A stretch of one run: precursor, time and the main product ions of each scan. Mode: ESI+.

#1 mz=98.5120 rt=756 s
# STRONG (above 25% of base peak)
96.009,87.004
# MEDIUM (5-25%)
97.006,78.000
# WEAK (below 5%)
88.941,82.997,90.947,74.953

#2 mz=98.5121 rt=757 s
# STRONG (above 25% of base peak)
96.009,87.005
# MEDIUM (5-25%)
97.011,95.011,88.007,77.997
# WEAK (below 5%)
86.005,86.980,91.915,92.019

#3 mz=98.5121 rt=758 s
# STRONG (above 25% of base peak)
96.009,87.004,97.010
# MEDIUM (5-25%)
88.004,86.005,95.013
# WEAK (below 5%)
78.001,95.976,96.079

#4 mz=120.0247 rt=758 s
# STRONG (above 25% of base peak)
106.013,113.958,114.017,117.024,78.932,85.006,89.002,94.011,114.946,92.950

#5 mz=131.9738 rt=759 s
# STRONG (above 25% of base peak)
131.974,106.016,120.962,121.955,90.948
# MEDIUM (5-25%)
102.947,97.014,100.012,115.960,125.961

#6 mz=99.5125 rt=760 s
# STRONG (above 25% of base peak)
97.009,87.004,96.009
# MEDIUM (5-25%)
88.005,98.007,89.001,90.949
# WEAK (below 5%)
79.000,96.989

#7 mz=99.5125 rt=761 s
# STRONG (above 25% of base peak)
97.010,96.009,87.004,88.004
# MEDIUM (5-25%)
98.008
# WEAK (below 5%)
89.002,77.998,79.000,92.947,97.132

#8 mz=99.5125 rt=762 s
# STRONG (above 25% of base peak)
97.010,96.010
# MEDIUM (5-25%)
87.004,88.003,98.007
# WEAK (below 5%)
89.004

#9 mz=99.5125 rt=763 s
# STRONG (above 25% of base peak)
97.010,96.009
# MEDIUM (5-25%)
87.004,88.005,98.008,90.948
# WEAK (below 5%)
89.001

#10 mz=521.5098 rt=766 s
# STRONG (above 25% of base peak)
498.491,507.489,451.496
# MEDIUM (5-25%)
453.943,395.485,250.934,319.938,263.953,386.814,344.782

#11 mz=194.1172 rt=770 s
# STRONG (above 25% of base peak)
194.114,135.047
# MEDIUM (5-25%)
153.002,84.958,149.959,114.970,100.985,165.006,131.069,188.923

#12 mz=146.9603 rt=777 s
# STRONG (above 25% of base peak)
146.960,128.950
# MEDIUM (5-25%)
106.993,135.943,136.950,126.050,138.993,97.007,122.966,119.976

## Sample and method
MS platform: maXis
Run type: blank
Method: RP C18 LC-MS/MS positive, maXis qTOF
Project: AMG 500 antibiotics 09222016
MassIVE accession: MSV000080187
